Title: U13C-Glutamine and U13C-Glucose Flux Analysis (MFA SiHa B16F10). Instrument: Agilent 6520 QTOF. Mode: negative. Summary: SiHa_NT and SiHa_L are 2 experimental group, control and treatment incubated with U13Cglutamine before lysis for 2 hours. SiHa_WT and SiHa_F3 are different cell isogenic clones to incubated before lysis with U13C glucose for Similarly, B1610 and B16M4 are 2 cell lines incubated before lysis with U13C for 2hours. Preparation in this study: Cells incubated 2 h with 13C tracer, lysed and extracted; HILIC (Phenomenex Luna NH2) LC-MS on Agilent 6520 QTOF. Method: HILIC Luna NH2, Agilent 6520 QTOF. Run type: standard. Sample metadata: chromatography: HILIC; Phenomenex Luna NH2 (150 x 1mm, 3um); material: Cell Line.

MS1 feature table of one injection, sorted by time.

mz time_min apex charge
295.157 7.53 1.3e3 -
493.310 7.53 1.2e3 -
342.172 7.53 1.1e3 -
480.287 7.54 1.8e3 -
325.174 7.54 1.2e3 -
404.983 7.56 2.0e3 -
485.267 7.56 1.9e3 -
499.301 7.56 1.3e3 -
855.991 7.56 1.3e3 -
289.057 7.56 1.1e3 -
429.204 7.58 2.2e3 -
499.308 7.58 1.6e3 -
284.270 7.58 1.1e3 -
258.075 7.58 1.1e3 -
571.246 7.59 3.0e3 -
511.289 7.59 1.8e3 -
413.826 7.59 1.4e3 -
432.837 7.61 1.2e3 -
267.146 7.61 1.2e3 -
495.333 7.63 2.8e3 -
233.925 7.63 2.7e3 -
176.046 7.63 2.2e3 -
866.014 7.63 2.1e3 -
285.050 7.63 1.3e3 -
339.125 7.63 1.1e3 -
524.232 7.64 1.8e3 -
379.259 7.64 1.6e3 -
461.275 7.64 1.2e3 -
431.841 7.64 1.1e3 -
345.019 7.66 2.9e3 -
354.857 7.66 2.0e3 -
728.002 7.66 1.3e3 -
473.288 7.66 1.2e3 -
514.338 7.69 1.8e3 -
211.068 7.69 1.3e3 -
523.327 7.69 1.1e3 -
423.272 7.69 1.1e3 -
546.227 7.73 1.5e3 -
649.220 7.73 1.3e3 -
487.286 7.74 1.9e3 -
498.316 7.74 1.8e3 -
525.307 7.74 1.5e3 -
414.824 7.74 1.2e3 -
806.996 7.76 1.9e3 -
408.279 7.76 1.1e3 -
572.245 7.79 1.2e3 -
285.053 7.79 1.2e3 -
513.306 7.81 2.1e3 -
514.327 7.81 1.6e3 -
583.335 7.83 1.3e3 -
540.341 7.83 1.1e3 -
509.321 7.84 1.2e3 -
571.245 7.86 2.4e3 -
485.260 7.86 1.7e3 -
293.180 7.86 1.7e3 -
958.980 7.86 1.7e3 -
499.299 7.86 1.2e3 -
409.830 7.86 1.1e3 -
524.225 7.88 1.9e3 -
727.996 7.88 1.5e3 -
428.256 7.88 1.4e3 -
585.347 7.89 1.8e3 -
313.991 7.89 1.4e3 -
422.993 7.91 1.3e3 -
431.836 7.91 1.3e3 -
381.836 7.91 1.2e3 -
330.016 7.91 1.1e3 -
391.972 7.91 1.1e3 -
429.209 7.93 1.9e3 -
295.162 7.93 1.4e3 -
539.316 7.93 1.1e3 -
623.209 7.94 2.0e3 -
342.173 7.94 1.3e3 -
214.915 7.94 1.3e3 -
372.956 7.94 1.2e3 -
316.931 7.94 1.2e3 -
485.266 7.96 1.7e3 -
487.286 7.98 1.9e3 -
449.292 8.01 1.6e3 -
457.231 8.03 2.3e3 -
173.958 8.03 1.8e3 -
585.342 8.04 1.8e3 -
354.856 8.04 1.8e3 -
514.329 8.04 1.6e3 -
379.252 8.04 1.5e3 -
683.178 8.04 1.2e3 1
541.323 8.04 1.1e3 -
363.826 8.06 1.7e3 -
499.301 8.08 1.5e3 -
367.360 8.08 1.1e3 -
311.903 8.09 2.5e3 -
467.307 8.09 2.3e3 -
284.270 8.09 1.1e3 -
523.321 8.14 1.4e3 -
351.223 8.16 2.0e3 -
136.937 8.16 1.9e3 -
623.209 8.18 1.7e3 -
295.158 8.18 1.4e3 -
256.962 8.18 1.4e3 -
649.222 8.18 1.4e3 -
429.207 8.21 2.2e3 -
483.297 8.21 2.0e3 -
525.301 8.21 1.6e3 -
513.307 8.23 2.1e3 -
473.293 8.23 1.4e3 -
391.968 8.23 1.3e3 -
540.341 8.23 1.2e3 -
353.859 8.26 2.4e3 -
457.234 8.26 2.4e3 -
173.958 8.26 1.4e3 -
367.360 8.26 1.3e3 -
541.329 8.26 1.3e3 -
289.064 8.26 1.3e3 -
239.917 8.28 2.9e3 -
450.934 8.28 1.7e3 1
546.235 8.28 1.6e3 -
285.048 8.28 1.5e3 -
301.102 8.28 1.3e3 -
377.274 8.29 2.7e3 -
267.147 8.29 1.2e3 -
271.886 8.31 2.2e3 -
480.288 8.31 1.9e3 -
234.924 8.31 1.9e3 -
363.829 8.31 1.5e3 -
408.283 8.31 1.3e3 -
336.900 8.33 2.6e3 -
379.255 8.33 1.6e3 -
583.336 8.33 1.4e3 -
335.063 8.33 1.4e3 -
291.103 8.33 1.2e3 -
481.310 8.33 1.1e3 -
485.263 8.34 1.8e3 -
525.300 8.34 1.6e3 -
481.298 8.34 1.5e3 -
455.261 8.34 1.2e3 -
487.289 8.36 1.9e3 -
728.002 8.36 1.5e3 -
413.832 8.36 1.1e3 -
581.363 8.38 1.4e3 -
372.951 8.38 1.3e3 -
449.291 8.38 1.3e3 -
311.168 8.38 1.2e3 -
316.925 8.38 1.2e3 -
509.330 8.38 1.1e3 -
354.859 8.39 2.1e3 -
498.314 8.39 2.0e3 -
585.347 8.39 1.7e3 -
1016.010 8.39 1.2e3 -
145.952 8.54 1.8e3 -
485.257 8.71 1.6e3 -
431.832 8.76 1.5e3 -
855.981 8.76 1.3e3 -
652.187 8.76 1.3e3 -
523.312 8.76 1.1e3 -
585.338 8.78 1.9e3 -
211.066 8.78 1.5e3 -
496.310 8.78 1.3e3 -
541.325 8.78 1.2e3 -
483.297 8.79 2.2e3 -
173.957 8.79 2.1e3 -
293.181 8.79 2.1e3 -
247.041 8.79 1.4e3 -
491.804 8.79 1.3e3 -
330.013 8.79 1.2e3 -
289.063 8.79 1.2e3 -
457.234 8.81 2.6e3 1
546.231 8.81 1.8e3 -
428.254 8.81 1.7e3 -
291.102 8.81 1.3e3 -
433.296 8.81 1.3e3 -
314.987 8.81 1.3e3 -
177.042 8.81 1.2e3 -
284.268 8.81 1.1e3 -
487.289 8.83 2.3e3 -
511.290 8.83 2.0e3 1
540.343 8.83 1.5e3 -
481.306 8.83 1.4e3 -
385.212 8.83 1.3e3 -
461.273 8.83 1.2e3 -
513.304 8.84 2.4e3 -
514.328 8.84 2.0e3 -
379.254 8.84 1.9e3 -
727.998 8.84 1.6e3 -
583.336 8.84 1.4e3 1
540.331 8.84 1.2e3 -
356.996 8.84 1.1e3 -
130.968 8.86 1.5e3 -
557.230 8.86 1.1e3 -
588.264 8.86 1.1e3 -
414.827 8.88 1.6e3 -
515.318 8.88 1.4e3 -
342.171 8.88 1.3e3 -
480.286 8.89 1.8e3 -
458.232 8.89 1.4e3 -
509.321 8.91 1.5e3 -
335.064 8.91 1.4e3 -
409.833 8.91 1.3e3 -
489.277 8.93 1.2e3 -
256.085 8.93 1.2e3 -
230.986 8.93 1.2e3 -
289.059 8.93 1.1e3 -
423.276 8.93 1.1e3 -
293.179 8.94 2.0e3 -
211.069 8.94 1.7e3 -
525.301 8.94 1.5e3 -
220.067 8.94 1.3e3 -
474.846 8.94 1.1e3 -
311.902 8.96 3.0e3 -
176.046 8.96 2.5e3 -
351.221 8.96 2.5e3 -
523.323 8.96 1.5e3 -
583.328 8.96 1.3e3 -
392.966 8.96 1.2e3 -
339.124 8.98 1.4e3 -
301.098 8.99 1.5e3 -
325.176 8.99 1.5e3 -
493.313 8.99 1.4e3 -
313.989 9.01 2.2e3 -
514.333 9.01 2.2e3 -
431.839 9.01 1.5e3 -
1016.004 9.01 1.2e3 -
527.287 9.01 1.2e3 -
634.178 9.01 1.1e3 -
429.208 9.03 2.4e3 -
570.228 9.03 1.4e3 -
332.003 9.03 1.2e3 -
485.265 9.04 1.9e3 -
258.077 9.04 1.3e3 -
416.824 9.04 1.3e3 -
392.969 9.04 1.2e3 -
550.775 9.04 1.1e3 -
324.010 9.04 1.1e3 -
958.979 9.06 1.8e3 -
449.293 9.06 1.6e3 -
493.320 9.06 1.4e3 -
450.314 9.06 1.2e3 -
441.804 9.08 1.3e3 -
473.293 9.09 1.4e3 -
866.013 9.11 2.2e3 -
256.961 9.13 2.0e3 -
258.075 9.13 1.6e3 -
334.145 9.13 1.4e3 -
565.319 9.13 1.4e3 -
196.905 9.13 1.3e3 -
511.285 9.14 2.2e3 -
384.848 9.14 1.6e3 -
311.165 9.14 1.3e3 -
323.868 9.14 1.2e3 -
299.130 9.16 1.1e3 -
623.204 9.18 1.6e3 -
431.835 9.18 1.5e3 -
295.888 9.18 1.4e3 -
330.016 9.19 1.2e3 -
312.002 9.19 1.1e3 -
301.101 9.21 1.6e3 -
509.315 9.21 1.4e3 -
242.104 9.21 1.3e3 -
342.168 9.21 1.2e3 -
551.316 9.21 1.1e3 -
211.067 9.23 1.7e3 -
289.059 9.23 1.2e3 -
254.024 9.23 1.2e3 -
337.898 9.23 1.2e3 -
496.313 9.23 1.2e3 -
524.223 9.24 2.5e3 -
525.295 9.24 1.6e3 -
467.305 9.26 2.7e3 -
480.286 9.26 2.2e3 -
416.824 9.26 1.4e3 -
481.299 9.28 1.5e3 -
316.928 9.28 1.4e3 -
491.800 9.28 1.1e3 -
267.147 9.29 1.5e3 -
540.342 9.29 1.3e3 -
285.046 9.31 2.1e3 -
454.271 9.31 1.7e3 -
408.283 9.31 1.6e3 -
572.246 9.31 1.4e3 -
382.165 9.31 1.2e3 -
275.108 9.31 1.1e3 -
293.180 9.33 2.7e3 -
450.934 9.33 2.1e3 -
705.996 9.33 2.1e3 -
227.897 9.33 1.6e3 -
493.312 9.33 1.3e3 -
429.201 9.34 2.4e3 -
356.999 9.34 1.2e3 -
432.833 9.36 1.7e3 -
1040.043 9.38 1.8e3 -
339.126 9.38 1.7e3 -
351.098 9.38 1.2e3 -
487.285 9.39 2.0e3 -
649.220 9.39 1.5e3 1
409.829 9.39 1.2e3 -
220.064 9.39 1.2e3 -
394.908 9.39 1.1e3 -
377.274 9.41 2.8e3 -
331.853 9.43 1.9e3 -
416.822 9.43 1.7e3 -
338.844 9.43 1.4e3 -
346.018 9.44 1.3e3 -
588.268 9.44 1.2e3 -
457.237 9.46 2.5e3 -
211.071 9.46 1.7e3 -
481.308 9.46 1.4e3 -
570.226 9.46 1.2e3 -
373.869 9.46 1.1e3 -
525.296 9.48 1.7e3 -
323.867 9.48 1.4e3 -
334.938 9.48 1.1e3 -
149.919 9.49 2.9e3 -
429.206 9.49 2.6e3 -
623.208 9.49 2.1e3 -
379.256 9.49 1.9e3 -
332.001 9.49 1.4e3 -
294.101 9.49 1.2e3 -
324.010 9.49 1.2e3 -
353.137 9.49 1.1e3 -
454.271 9.51 1.8e3 -
227.898 9.51 1.4e3 -
189.932 9.51 1.3e3 -
339.121 9.51 1.2e3 -
312.900 9.53 3.1e3 -
495.332 9.53 2.9e3 -
391.971 9.53 2.0e3 -
295.159 9.53 1.9e3 -
247.042 9.53 1.7e3 -
339.193 9.53 1.2e3 -
524.228 9.54 2.5e3 -
101.952 9.56 2.4e3 -
316.930 9.58 1.4e3 -
480.285 9.61 1.8e3 -
289.060 9.61 1.3e3 -
565.313 9.61 1.3e3 -
171.101 9.63 1.1e3 -
220.064 9.64 1.4e3 -
409.827 9.64 1.3e3 -
509.328 9.64 1.2e3 -
583.323 9.64 1.1e3 -
309.995 9.66 1.7e3 -
807.002 9.66 1.5e3 -
301.097 9.66 1.4e3 -
499.307 9.66 1.3e3 -
332.004 9.66 1.3e3 -
581.365 9.66 1.1e3 -
267.145 9.68 1.7e3 -
373.865 9.68 1.2e3 -
481.300 9.69 1.4e3 -
365.116 9.69 1.1e3 -
482.959 9.71 1.3e3 -
335.903 9.71 1.2e3 -
121.030 9.71 1.2e3 -
498.309 9.73 1.8e3 -
247.044 9.73 1.8e3 -
89.025 9.73 1.3e3 -
409.834 9.73 1.3e3 -
339.125 9.73 1.3e3 -
276.881 9.74 1.4e3 -
570.231 9.74 1.3e3 -
396.867 9.76 2.6e3 1
605.203 9.76 1.3e3 -
353.143 9.76 1.3e3 -
485.259 9.78 2.3e3 -
379.257 9.78 1.7e3 -
301.100 9.78 1.6e3 -
335.063 9.79 1.4e3 -
401.930 9.79 1.2e3 -
432.831 9.81 2.1e3 -
524.227 9.81 2.0e3 -
457.233 9.83 2.8e3 1
429.205 9.83 2.5e3 -
313.990 9.83 2.5e3 -
585.334 9.83 1.6e3 -
409.829 9.83 1.6e3 -
525.296 9.83 1.5e3 -
289.064 9.83 1.3e3 -
570.219 9.83 1.2e3 -
499.303 9.83 1.1e3 -
551.309 9.83 1.1e3 -
485.264 9.84 2.4e3 -
285.049 9.84 2.0e3 -
325.180 9.84 1.7e3 -
322.868 9.84 1.4e3 -
573.236 9.84 1.3e3 -
513.306 9.86 2.0e3 -
498.313 9.86 1.7e3 -
683.171 9.86 1.4e3 -
572.243 9.86 1.4e3 -
339.882 9.88 1.2e3 -
958.978 9.89 1.7e3 -
514.329 9.89 1.7e3 -
276.880 9.89 1.5e3 -
373.867 9.89 1.4e3 -
449.289 9.89 1.2e3 -
339.124 9.91 1.6e3 -
227.895 9.91 1.5e3 -
534.812 9.91 1.4e3 -
540.345 9.91 1.3e3 -
285.847 9.91 1.2e3 -
554.218 9.91 1.2e3 -
